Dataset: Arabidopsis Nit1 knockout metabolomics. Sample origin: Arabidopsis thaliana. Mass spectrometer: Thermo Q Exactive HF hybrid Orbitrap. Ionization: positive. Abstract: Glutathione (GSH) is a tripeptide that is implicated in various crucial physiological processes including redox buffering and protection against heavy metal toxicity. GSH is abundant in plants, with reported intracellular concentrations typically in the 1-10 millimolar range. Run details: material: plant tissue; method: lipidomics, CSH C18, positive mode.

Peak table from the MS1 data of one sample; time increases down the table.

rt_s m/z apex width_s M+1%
207 627.479 1.1e6 2 -
207 138.108 9.8e5 3 -
207 471.362 9.3e5 3 -
207 593.443 8.7e5 2 68
207 175.148 8.5e5 3 -
207 464.373 8.5e5 3 -
207 459.322 6.2e5 2 -
207 411.305 6.0e5 2 -
207 877.137 5.7e5 2 -
207 333.258 5.2e5 2 -
207 1160.845 5.1e5 1 -
207 133.101 4.7e5 3 -
208 591.418 4.3e6 2 59
208 806.541 4.1e6 4 -
208 812.545 3.6e6 2 55
208 794.533 2.5e6 2 47
208 834.528 1.5e6 2 -
208 953.582 1.5e6 2 30
208 787.497 1.2e6 2 -
208 788.502 1.0e6 3 -
208 341.285 8.2e5 2 -
208 242.121 7.0e5 34 -
208 406.776 5.8e5 2 -
208 607.413 5.4e5 2 -
208 969.576 5.3e5 2 -
208 754.540 5.2e5 3 -
208 821.459 8.1e5 2 -
209 259.191 3.5e6 2 15
209 424.794 1.5e6 4 56
209 129.055 1.1e6 2 -
209 241.180 1.0e6 2 -
209 571.428 8.4e5 1 -
209 354.337 7.3e5 2 -
209 147.065 5.7e5 2 -
209 458.421 5.3e6 2 33
209 770.534 4.7e6 3 48
209 807.544 2.3e6 4 -
209 472.437 1.0e6 2 -
209 627.461 9.4e5 2 49
209 824.542 6.8e5 2 44
209 724.493 6.0e5 3 -
209 609.452 5.9e5 2 -
209 883.463 5.2e5 3 -
209 589.484 5.0e5 2 -
209 549.918 5.0e5 1 -
209 861.481 2.9e6 3 50
209 848.581 2.8e6 5 51
209 798.565 2.3e6 3 41
209 782.541 1.9e6 2 44
209 550.417 1.1e6 2 -
209 780.523 6.0e5 3 -
209 486.431 5.4e5 3 -
210 855.503 2.6e6 2 -
210 810.572 2.4e6 3 48
210 826.568 1.0e6 2 56
210 421.781 9.3e5 3 53
210 712.492 7.0e5 4 43
210 754.503 6.1e5 3 38
210 762.517 5.6e5 2 -
210 946.610 4.8e5 3 64
210 796.550 3.2e6 3 57
210 613.483 2.1e6 3 54
210 584.422 1.9e6 3 -
210 775.535 1.1e6 3 51
210 877.486 1.1e6 3 46
210 443.389 6.7e5 2 46
210 527.404 6.6e5 3 58
210 951.566 5.6e5 5 64
210 815.566 5.6e5 5 51
210 425.447 5.1e5 1 -
210 181.123 4.9e5 2 -
211 774.565 3.4e6 3 39
211 815.528 3.3e6 2 68
211 557.421 3.0e6 2 35
211 782.499 2.6e6 2 58
211 764.534 1.5e6 2 61
211 298.311 1.3e6 2 -
211 593.458 1.3e6 2 41
211 335.258 1.2e6 2 23
211 306.279 8.9e5 2 -
211 477.410 8.2e5 2 36
211 787.453 7.9e5 2 41
211 413.784 7.7e5 3 -
211 765.472 6.8e5 2 39
211 720.498 6.7e5 2 54
211 505.390 6.4e5 3 48
211 307.227 6.0e5 2 -
211 836.584 5.4e5 3 61
211 802.560 5.2e5 2 -
212 760.490 3.9e6 2 48
212 415.357 3.6e6 2 27
212 832.571 2.1e6 2 45
212 337.274 1.1e6 2 33
212 304.264 9.6e5 2 23
212 755.536 7.4e5 2 -
212 403.771 6.8e5 6 53
212 757.430 6.0e5 2 -
212 813.513 3.0e6 3 51
212 312.326 9.0e5 2 -
212 214.101 1.1e6 15 -
